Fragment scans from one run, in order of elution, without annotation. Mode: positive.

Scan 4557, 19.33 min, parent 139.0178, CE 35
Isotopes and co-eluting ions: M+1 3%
LARGE [>15%] at m/z 56.966.
SMALL [<15%] at m/z 89.882; 95.024; 121.040; 121.077; 122.935; 135.034.

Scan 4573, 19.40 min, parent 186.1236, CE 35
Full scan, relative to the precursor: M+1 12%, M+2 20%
LARGE [>15%] at m/z 186.124.
SMALL [<15%] at m/z 70.059; 81.071; 90.988; 95.086; 121.968; 123.081; 123.117; 140.014; 140.118; 151.075.

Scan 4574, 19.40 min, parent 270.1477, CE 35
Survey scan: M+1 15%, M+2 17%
LARGE [>15%] at m/z 212.095.
SMALL [<15%] at m/z 59.061; 98.003; 160.914; 205.864; 212.115; 243.206.

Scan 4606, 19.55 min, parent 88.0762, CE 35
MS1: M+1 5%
LARGE [>15%] at m/z 70.066; 88.076.

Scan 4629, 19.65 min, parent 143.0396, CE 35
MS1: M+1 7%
LARGE [>15%] at m/z 120.024.
SMALL [<15%] at m/z 57.904; 78.998; 79.018; 97.008; 101.072; 102.014; 102.023; 102.056; 125.071; 139.054; 143.040.

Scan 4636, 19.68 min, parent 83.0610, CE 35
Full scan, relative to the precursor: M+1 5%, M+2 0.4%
LARGE [>15%] at m/z 83.061.
SMALL [<15%] at m/z 56.027; 70.787; 80.677.

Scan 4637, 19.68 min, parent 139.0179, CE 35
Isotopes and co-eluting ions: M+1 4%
LARGE [>15%] at m/z 56.966.
SMALL [<15%] at m/z 93.070; 98.097; 121.040; 121.077; 126.072; 135.033.

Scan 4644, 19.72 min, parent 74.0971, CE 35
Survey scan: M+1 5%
LARGE [>15%] at m/z 74.097.
SMALL [<15%] at m/z 57.071.

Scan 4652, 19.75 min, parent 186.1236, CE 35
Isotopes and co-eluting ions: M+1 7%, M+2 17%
LARGE [>15%] at m/z 186.124.
SMALL [<15%] at m/z 59.022; 67.055; 67.094; 75.971; 81.071; 85.065; 123.081; 123.117; 128.954; 151.076; 165.009; 168.101; 170.118.

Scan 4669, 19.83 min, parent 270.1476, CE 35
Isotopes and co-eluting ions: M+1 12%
LARGE [>15%] at m/z 212.095.
SMALL [<15%] at m/z 54.965; 95.086; 147.866; 212.115; 234.752.

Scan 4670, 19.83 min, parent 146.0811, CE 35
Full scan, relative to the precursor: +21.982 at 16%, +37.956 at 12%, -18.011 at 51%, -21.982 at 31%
LARGE [>15%] at m/z 86.061; 86.097; 123.965; 146.081.
SMALL [<15%] at m/z 100.076; 106.921.

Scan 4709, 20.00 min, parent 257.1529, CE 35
LARGE [>15%] at m/z 212.095.
SMALL [<15%] at m/z 54.056; 90.092; 194.118.

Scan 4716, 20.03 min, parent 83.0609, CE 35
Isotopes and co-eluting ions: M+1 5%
LARGE [>15%] at m/z 83.061.
SMALL [<15%] at m/z 56.651; 71.273; 71.332; 75.612.

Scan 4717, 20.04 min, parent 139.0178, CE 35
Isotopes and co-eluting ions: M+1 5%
LARGE [>15%] at m/z 56.966.
SMALL [<15%] at m/z 95.025; 97.991; 98.097; 105.932; 112.899; 121.076; 135.033.

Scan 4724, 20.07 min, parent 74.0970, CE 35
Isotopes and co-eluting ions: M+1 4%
LARGE [>15%] at m/z 74.097.
SMALL [<15%] at m/z 57.071.

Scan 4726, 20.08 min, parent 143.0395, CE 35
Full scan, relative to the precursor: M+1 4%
LARGE [>15%] at m/z 120.024.
SMALL [<15%] at m/z 78.998; 79.019; 83.087; 88.024; 97.008; 101.071; 102.013; 102.056; 125.071; 143.040.

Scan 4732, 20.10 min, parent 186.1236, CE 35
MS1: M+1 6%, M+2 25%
LARGE [>15%] at m/z 186.124.
SMALL [<15%] at m/z 81.071; 82.066; 123.081; 123.117; 125.108; 140.118; 145.019; 145.861; 151.076.

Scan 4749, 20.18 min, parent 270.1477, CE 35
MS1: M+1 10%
LARGE [>15%] at m/z 212.095.
SMALL [<15%] at m/z 59.061; 72.830; 215.842.

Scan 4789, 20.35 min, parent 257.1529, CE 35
LARGE [>15%] at m/z 212.095.
SMALL [<15%] at m/z 54.995; 63.084; 111.968; 136.018; 212.145.

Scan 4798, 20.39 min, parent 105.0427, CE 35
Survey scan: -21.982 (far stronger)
LARGE [>15%] at m/z 57.028; 87.056.

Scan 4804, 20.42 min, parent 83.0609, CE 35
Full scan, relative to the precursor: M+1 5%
LARGE [>15%] at m/z 83.061.
SMALL [<15%] at m/z 53.278; 53.990; 56.050; 75.178.

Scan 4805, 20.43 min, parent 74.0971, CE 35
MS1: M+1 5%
LARGE [>15%] at m/z 74.097.
SMALL [<15%] at m/z 57.071.

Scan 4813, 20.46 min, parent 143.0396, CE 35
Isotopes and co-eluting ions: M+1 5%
LARGE [>15%] at m/z 97.008; 120.024.
SMALL [<15%] at m/z 51.920; 78.998; 79.018; 88.024; 95.061; 98.048; 101.072; 102.014; 102.022; 102.056; 125.071; 143.040.

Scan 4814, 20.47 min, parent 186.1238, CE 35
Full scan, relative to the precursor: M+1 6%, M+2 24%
LARGE [>15%] at m/z 186.124.
SMALL [<15%] at m/z 81.070; 98.931; 128.954; 140.119; 151.075.

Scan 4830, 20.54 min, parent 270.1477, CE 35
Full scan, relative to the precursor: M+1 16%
LARGE [>15%] at m/z 212.095.
SMALL [<15%] at m/z 59.061; 77.954; 85.918; 88.900; 98.963; 123.040; 148.023.

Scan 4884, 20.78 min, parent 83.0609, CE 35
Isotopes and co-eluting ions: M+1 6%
LARGE [>15%] at m/z 83.061.
SMALL [<15%] at m/z 55.064; 56.050; 57.962.

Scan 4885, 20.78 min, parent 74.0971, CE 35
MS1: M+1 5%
LARGE [>15%] at m/z 74.097.
SMALL [<15%] at m/z 57.071.

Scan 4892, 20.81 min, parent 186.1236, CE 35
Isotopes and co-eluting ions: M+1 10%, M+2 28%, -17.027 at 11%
LARGE [>15%] at m/z 186.124.
SMALL [<15%] at m/z 81.070; 86.068; 95.041; 123.117; 128.954; 140.013; 140.118.

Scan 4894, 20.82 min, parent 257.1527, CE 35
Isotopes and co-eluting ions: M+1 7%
LARGE [>15%] at m/z 212.095.
SMALL [<15%] at m/z 83.935; 174.948; 185.110; 201.244; 212.115; 216.833; 222.150; 234.952.

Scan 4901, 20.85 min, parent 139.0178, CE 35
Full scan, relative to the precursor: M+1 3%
LARGE [>15%] at m/z 56.966.
SMALL [<15%] at m/z 97.065; 129.837.

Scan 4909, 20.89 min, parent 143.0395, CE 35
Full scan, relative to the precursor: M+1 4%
LARGE [>15%] at m/z 120.024.
SMALL [<15%] at m/z 78.997; 79.019; 83.086; 97.008; 100.113; 101.071; 102.014; 102.022; 125.071; 143.040.

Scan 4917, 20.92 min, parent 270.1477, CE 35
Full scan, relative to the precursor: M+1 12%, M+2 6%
LARGE [>15%] at m/z 212.095.
SMALL [<15%] at m/z 60.051; 82.296; 125.079.

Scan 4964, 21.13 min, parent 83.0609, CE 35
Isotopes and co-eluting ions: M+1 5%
LARGE [>15%] at m/z 83.061.
SMALL [<15%] at m/z 60.022.

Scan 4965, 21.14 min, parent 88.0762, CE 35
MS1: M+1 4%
LARGE [>15%] at m/z 70.066; 88.076.
SMALL [<15%] at m/z 58.066.

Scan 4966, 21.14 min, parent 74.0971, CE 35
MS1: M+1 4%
LARGE [>15%] at m/z 74.097.
SMALL [<15%] at m/z 57.071.

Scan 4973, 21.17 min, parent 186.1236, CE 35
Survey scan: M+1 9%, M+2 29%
LARGE [>15%] at m/z 186.124.
SMALL [<15%] at m/z 51.930; 81.070; 104.848; 123.117; 164.202; 177.042.

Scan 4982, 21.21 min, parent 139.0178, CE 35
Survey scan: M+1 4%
LARGE [>15%] at m/z 56.966.
SMALL [<15%] at m/z 69.081; 75.088; 97.066; 97.992; 121.040.

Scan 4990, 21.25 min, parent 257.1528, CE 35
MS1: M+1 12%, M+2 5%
LARGE [>15%] at m/z 212.095.
SMALL [<15%] at m/z 57.447; 99.769; 174.947; 194.118.

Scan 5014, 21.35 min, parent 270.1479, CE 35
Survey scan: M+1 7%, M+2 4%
LARGE [>15%] at m/z 212.095.
SMALL [<15%] at m/z 59.061; 153.927; 173.070.

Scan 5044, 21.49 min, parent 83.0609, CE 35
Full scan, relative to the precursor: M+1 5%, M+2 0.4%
LARGE [>15%] at m/z 83.061.
SMALL [<15%] at m/z 62.685; 71.896; 72.808.

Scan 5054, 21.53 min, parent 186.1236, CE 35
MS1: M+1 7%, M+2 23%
LARGE [>15%] at m/z 186.124.
SMALL [<15%] at m/z 81.071; 82.930; 123.081; 123.117; 128.954; 140.013; 151.076; 151.112.

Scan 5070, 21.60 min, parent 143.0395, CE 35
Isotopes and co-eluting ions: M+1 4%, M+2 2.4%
LARGE [>15%] at m/z 97.008; 120.024.
SMALL [<15%] at m/z 78.998; 91.948; 102.013; 102.023; 102.056; 125.071; 139.055; 143.039.

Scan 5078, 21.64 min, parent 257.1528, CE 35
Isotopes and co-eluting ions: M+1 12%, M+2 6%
LARGE [>15%] at m/z 212.095.
SMALL [<15%] at m/z 60.067; 76.079; 103.929; 132.133; 174.947; 192.958; 234.953.

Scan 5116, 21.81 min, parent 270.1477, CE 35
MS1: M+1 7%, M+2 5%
LARGE [>15%] at m/z 212.095.
SMALL [<15%] at m/z 51.582; 59.061; 60.383; 64.451; 80.315; 96.622; 121.376; 121.422; 148.579; 174.627.

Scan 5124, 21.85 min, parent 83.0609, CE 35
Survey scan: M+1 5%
LARGE [>15%] at m/z 83.061.
SMALL [<15%] at m/z 61.011; 67.310; 69.617.

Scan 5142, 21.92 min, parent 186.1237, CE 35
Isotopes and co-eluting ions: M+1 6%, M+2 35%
LARGE [>15%] at m/z 186.124.
SMALL [<15%] at m/z 81.070; 122.097; 123.117; 128.954; 140.118; 146.852; 151.075.

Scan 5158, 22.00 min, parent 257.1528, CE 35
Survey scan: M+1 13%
LARGE [>15%] at m/z 212.095.
SMALL [<15%] at m/z 105.003; 214.956; 234.953.

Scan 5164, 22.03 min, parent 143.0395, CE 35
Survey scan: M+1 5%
LARGE [>15%] at m/z 120.024.
SMALL [<15%] at m/z 78.998; 79.019; 97.008; 102.014; 102.022; 102.056; 125.071; 143.039.

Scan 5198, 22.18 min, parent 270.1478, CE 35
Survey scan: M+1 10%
LARGE [>15%] at m/z 212.095.
SMALL [<15%] at m/z 59.061; 66.940; 74.975; 129.151.

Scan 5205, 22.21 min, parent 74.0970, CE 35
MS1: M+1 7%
LARGE [>15%] at m/z 74.097.
SMALL [<15%] at m/z 57.071.

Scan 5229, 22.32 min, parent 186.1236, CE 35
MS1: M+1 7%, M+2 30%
LARGE [>15%] at m/z 186.124.
SMALL [<15%] at m/z 118.129; 123.117; 128.954; 134.171.

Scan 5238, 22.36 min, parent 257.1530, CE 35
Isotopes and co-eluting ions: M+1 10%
LARGE [>15%] at m/z 212.095.
SMALL [<15%] at m/z 65.985; 72.018; 95.125; 174.947; 234.951.

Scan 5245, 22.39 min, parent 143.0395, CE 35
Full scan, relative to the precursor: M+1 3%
LARGE [>15%] at m/z 97.008; 120.024.
SMALL [<15%] at m/z 69.073; 73.901; 78.998; 79.019; 88.024; 102.014; 102.023; 125.072; 139.055; 143.040.

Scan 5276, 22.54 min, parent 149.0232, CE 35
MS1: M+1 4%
LARGE [>15%] at m/z 73.065; 88.076; 121.028; 126.055; 149.024.
SMALL [<15%] at m/z 66.908; 71.074; 100.093.

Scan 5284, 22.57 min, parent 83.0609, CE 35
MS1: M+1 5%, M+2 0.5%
LARGE [>15%] at m/z 83.061.
SMALL [<15%] at m/z 53.003; 56.050; 61.060; 76.921.

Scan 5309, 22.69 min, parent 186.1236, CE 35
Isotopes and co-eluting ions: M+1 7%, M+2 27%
LARGE [>15%] at m/z 186.124.
SMALL [<15%] at m/z 51.081; 81.071; 115.960; 120.957; 123.117; 128.954.

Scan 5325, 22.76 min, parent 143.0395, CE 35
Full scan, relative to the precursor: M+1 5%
LARGE [>15%] at m/z 97.008; 120.024.
SMALL [<15%] at m/z 64.056; 64.961; 78.997; 79.019; 88.024; 102.014; 102.023; 125.071; 143.039.

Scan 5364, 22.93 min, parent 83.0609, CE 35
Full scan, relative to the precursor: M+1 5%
LARGE [>15%] at m/z 83.061.
SMALL [<15%] at m/z 56.050; 69.067; 75.924.

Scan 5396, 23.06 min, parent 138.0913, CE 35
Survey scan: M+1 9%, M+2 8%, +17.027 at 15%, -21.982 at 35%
LARGE [>15%] at m/z 138.091.
SMALL [<15%] at m/z 56.966; 67.987; 68.014; 97.065; 110.097; 111.020; 111.056; 120.081; 121.040; 121.089.

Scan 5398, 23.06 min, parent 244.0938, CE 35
LARGE [>15%] at m/z 81.071; 83.086; 95.086; 95.884; 97.102; 107.086; 109.102; 121.102; 163.148; 169.087; 172.134; 173.118; 191.181; 208.866; 210.041; 212.927; 226.181; 226.216.

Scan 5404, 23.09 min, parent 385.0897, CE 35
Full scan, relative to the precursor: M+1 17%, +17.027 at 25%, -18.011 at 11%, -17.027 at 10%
LARGE [>15%] at m/z 340.070; 350.054; 368.064.
SMALL [<15%] at m/z 162.147; 187.026; 193.134; 194.138; 297.064; 324.073; 351.039.

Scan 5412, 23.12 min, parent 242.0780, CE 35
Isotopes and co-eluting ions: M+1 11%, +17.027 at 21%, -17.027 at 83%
LARGE [>15%] at m/z 95.086; 182.046; 208.025; 225.052; 226.036.
SMALL [<15%] at m/z 60.975; 81.070; 83.086; 128.914; 155.035; 171.113; 208.009; 217.897; 233.787.

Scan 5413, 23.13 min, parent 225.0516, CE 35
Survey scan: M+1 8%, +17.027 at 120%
LARGE [>15%] at m/z 63.066; 71.086; 73.065; 98.985; 155.036; 182.048; 183.077; 197.096; 208.026; 225.052.

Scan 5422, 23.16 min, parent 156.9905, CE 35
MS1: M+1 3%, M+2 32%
LARGE [>15%] at m/z 58.066; 59.061; 92.949; 113.108; 114.092; 115.964; 133.975.
SMALL [<15%] at m/z 53.082; 74.938; 99.081.

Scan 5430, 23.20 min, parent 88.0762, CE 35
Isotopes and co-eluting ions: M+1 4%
LARGE [>15%] at m/z 70.066; 88.076.
SMALL [<15%] at m/z 58.066.

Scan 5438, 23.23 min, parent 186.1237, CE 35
LARGE [>15%] at m/z 186.124.
SMALL [<15%] at m/z 53.081; 63.915; 67.055; 81.071; 122.997; 123.080; 123.117; 151.076.

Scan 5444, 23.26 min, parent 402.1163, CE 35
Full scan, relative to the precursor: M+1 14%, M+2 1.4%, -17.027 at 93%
LARGE [>15%] at m/z 340.070; 350.054; 368.064.
SMALL [<15%] at m/z 58.977; 66.901; 187.025; 194.138; 280.256; 295.046; 297.064; 323.042; 324.075; 325.059; 341.053; 351.038; 368.023; 369.048.

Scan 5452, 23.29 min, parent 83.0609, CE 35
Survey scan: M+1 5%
LARGE [>15%] at m/z 83.061.
SMALL [<15%] at m/z 65.531; 77.443.

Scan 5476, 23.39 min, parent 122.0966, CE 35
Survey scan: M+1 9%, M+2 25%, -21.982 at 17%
LARGE [>15%] at m/z 122.097.
SMALL [<15%] at m/z 104.071; 105.071.

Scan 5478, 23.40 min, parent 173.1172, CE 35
LARGE [>15%] at m/z 67.055; 68.058; 109.102; 110.105; 129.055; 156.110.
SMALL [<15%] at m/z 81.070; 83.050; 83.086; 85.066; 86.097; 95.086; 101.060; 111.045; 120.089; 155.071; 155.107; 173.118.

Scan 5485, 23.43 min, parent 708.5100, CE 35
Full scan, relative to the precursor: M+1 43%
LARGE [>15%] at m/z 439.204; 495.266; 551.330.
SMALL [<15%] at m/z 55.029; 57.071; 75.971; 107.063; 148.867; 262.159; 383.143; 428.855; 458.524; 496.274; 564.716; 607.390; 651.359.

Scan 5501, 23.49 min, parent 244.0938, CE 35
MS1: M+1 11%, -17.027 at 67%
LARGE [>15%] at m/z 81.070; 146.189; 150.006; 180.174; 189.782.

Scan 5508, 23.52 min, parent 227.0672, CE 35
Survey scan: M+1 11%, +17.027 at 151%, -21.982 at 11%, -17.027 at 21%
LARGE [>15%] at m/z 71.086; 81.070; 95.086; 98.017; 109.101; 125.097; 186.186; 186.222; 209.093; 210.185.

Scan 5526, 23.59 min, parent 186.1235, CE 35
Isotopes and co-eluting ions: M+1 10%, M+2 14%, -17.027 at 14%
LARGE [>15%] at m/z 186.125.
SMALL [<15%] at m/z 50.063; 67.055; 81.071; 121.967; 123.081; 123.117; 165.862.

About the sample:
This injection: a blank or control run
Repository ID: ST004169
